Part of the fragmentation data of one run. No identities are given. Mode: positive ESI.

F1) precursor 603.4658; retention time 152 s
Ion m/z	Relative intensity
321.2095	100
339.2205	31
603.4634	85

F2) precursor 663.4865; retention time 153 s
Ion m/z	Relative intensity
321.2099	79
339.2205	23
381.2332	8
603.4655	100

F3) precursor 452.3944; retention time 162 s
Ion m/z	Relative intensity
89.0606	13
133.0862	21
177.1117	7
195.1224	3
239.1502	100
435.3711	44
452.3981	76

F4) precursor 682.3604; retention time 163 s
Ion m/z	Relative intensity
393.0887	1
525.1798	2
581.2418	10
637.3038	21
682.3632	100

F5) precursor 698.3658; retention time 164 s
Ion m/z	Relative intensity
526.1860	4
581.2381	6
582.2471	25
637.3091	14
638.3073	100
698.3632	37

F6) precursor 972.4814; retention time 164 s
Ion m/z	Relative intensity
581.2433	14
637.3062	100
654.3337	25
972.4846	21

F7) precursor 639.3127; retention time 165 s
Ion m/z	Relative intensity
337.0212	2
338.0263	2
339.0253	1
393.0897	2
394.0904	3
395.0919	2
525.1796	2
526.1832	5
527.1844	10
582.2482	12
583.2491	44
622.3159	5
639.3123	100

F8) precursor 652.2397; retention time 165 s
Ion m/z	Relative intensity
184.0790	9
579.2401	15
635.2916	100

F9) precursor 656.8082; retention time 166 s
Ion m/z	Relative intensity
526.1836	4
527.1848	9
581.2426	5
582.2443	9
583.2492	39
637.3040	17
639.3124	100
656.8090	3

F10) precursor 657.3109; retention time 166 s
Ion m/z	Relative intensity
527.1860	3
528.1908	5
581.2417	7
582.2502	5
583.2502	13
584.2496	31
637.3016	17
638.3093	10
639.3126	10
640.3145	100

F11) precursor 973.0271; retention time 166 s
Ion m/z	Relative intensity
581.2435	16
582.2469	5
637.3056	100
638.3105	40
654.3307	21
655.3347	10

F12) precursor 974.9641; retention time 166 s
Ion m/z	Relative intensity
525.1758	5
526.1866	6
581.2450	22
582.2404	12
583.2378	4
583.2623	3
637.3042	100
638.3124	40
639.3112	20
640.3083	13
654.3077	5
654.3386	15
655.3316	9
656.3458	8
659.2869	72
660.2795	4
966.4424	5
974.9569	63

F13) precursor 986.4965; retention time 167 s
Ion m/z	Relative intensity
525.1841	4
581.2423	16
637.3050	100
638.2982	3
654.3072	5
654.3339	13
659.2882	6
660.2960	4
661.2907	4
675.2690	5
676.2643	7
682.3602	73
683.3641	4
986.4944	38

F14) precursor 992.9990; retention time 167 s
Ion m/z	Relative intensity
355.3409	7
581.2330	9
637.3042	100
654.3218	14
654.3511	4
659.2573	4
662.2873	3
695.3607	74
696.3849	3
992.9910	15

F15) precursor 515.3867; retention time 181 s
Ion m/z	Relative intensity
59.0625	13
100.1128	3
219.1810	6
321.2067	5
321.2210	17
339.2188	16
376.9018	2
395.2414	3
455.2661	38
462.4025	3
515.3866	100

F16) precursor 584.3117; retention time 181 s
Ion m/z	Relative intensity
107.0492	3
159.0798	20
175.0144	4
231.0774	7
483.1934	11
539.2535	86
584.3129	100

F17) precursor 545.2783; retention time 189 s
Ion m/z	Relative intensity
165.0298	3
183.0407	17
229.0017	25
379.1150	10
435.1696	100
545.2814	33

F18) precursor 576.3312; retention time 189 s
Ion m/z	Relative intensity
119.0856	31
133.0649	6
263.1267	9
397.2026	11
411.1784	6
531.2692	100
576.3320	33

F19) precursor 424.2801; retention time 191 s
Ion m/z	Relative intensity
96.9915	2
133.0872	3
149.0246	10
195.0372	4
217.1406	6
222.1312	4
230.2489	3
237.1459	50
237.1751	3
239.1469	16
266.1464	10
266.1634	2
311.2765	2
323.2246	17
323.2399	7
341.2327	9
407.3071	3
407.3379	18
407.3667	6
422.2656	7
424.2798	100

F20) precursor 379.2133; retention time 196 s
Ion m/z	Relative intensity
95.0869	17
149.0255	20
233.1934	14
251.2057	15
308.2233	8
326.2370	65
344.2525	26
362.2529	100

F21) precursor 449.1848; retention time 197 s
Ion m/z	Relative intensity
116.9693	4
117.0112	11
137.0375	1
179.0455	2
212.9514	1
213.0163	5
243.0189	22
255.0078	11
361.0976	10
367.2812	26
372.1154	3
417.1484	4
431.0317	7
449.1815	100

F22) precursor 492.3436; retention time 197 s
Ion m/z	Relative intensity
71.0860	1
86.0962	2
124.9994	1
163.0121	1
251.0446	2
307.1068	1
363.1705	9
419.2339	12
433.2615	4
433.2852	2
475.2978	14
492.3434	100

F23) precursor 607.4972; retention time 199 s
Ion m/z	Relative intensity
323.2251	100
341.2350	49
359.2584	4
607.4993	90

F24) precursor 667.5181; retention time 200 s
Ion m/z	Relative intensity
309.2083	13
323.2238	36
327.2160	8
341.2375	20
365.2403	2
383.2438	3
383.2580	1
401.2669	2
607.4929	39
607.5342	3
625.5045	6
626.1015	3
665.3663	5
667.5137	100

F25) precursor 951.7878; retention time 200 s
Ion m/z	Relative intensity
323.2253	4
341.2349	4
607.4866	10
667.5172	100
685.5063	5
685.5375	4
891.7749	17
951.7859	33

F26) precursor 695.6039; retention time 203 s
Ion m/z	Relative intensity
59.0630	13
217.0188	17
329.2422	3
350.3075	9
351.3091	100
411.0451	40
429.0444	3
635.4603	17
695.6066	17

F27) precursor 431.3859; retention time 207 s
Ion m/z	Relative intensity
93.0671	2
116.9662	6
116.9739	2
121.1078	3
123.1137	2
131.0825	2
134.9810	4
147.1152	5
161.0393	3
163.1521	8
173.1305	4
175.1486	5
181.1609	6
193.1612	7
195.0334	26
199.1929	3
211.1681	10
227.1726	3
228.1956	18
229.2297	4
237.0809	35
244.1876	13
244.2094	2
244.2511	3
310.9658	2
312.2974	3
386.3302	2
431.3817	100

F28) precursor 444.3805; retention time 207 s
Ion m/z	Relative intensity
59.0626	79
323.2458	4
324.2316	11
341.2230	3
342.2318	4
444.3782	100

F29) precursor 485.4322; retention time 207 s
Ion m/z	Relative intensity
100.1155	68
195.0901	11
262.2084	3
307.2686	3
323.2217	10
324.2310	33
342.2449	13
367.0456	11
384.2401	22
427.0104	12
468.3229	4
468.3358	12
485.4315	100

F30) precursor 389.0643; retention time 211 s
Ion m/z	Relative intensity
116.9684	30
134.9775	4
195.0358	100
310.9956	3
371.0563	22
389.0695	11

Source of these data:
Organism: Homo sapiens
Run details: method: positive mode; treatment: aromatase inhibitor therapy; time: 3 months; material: serum; clinical group: stopped therapy within 6 months due to arthralgia
Dataset: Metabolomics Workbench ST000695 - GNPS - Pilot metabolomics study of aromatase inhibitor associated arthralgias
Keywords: Metabolomics Workbench, ST000695, MS analysis
Repository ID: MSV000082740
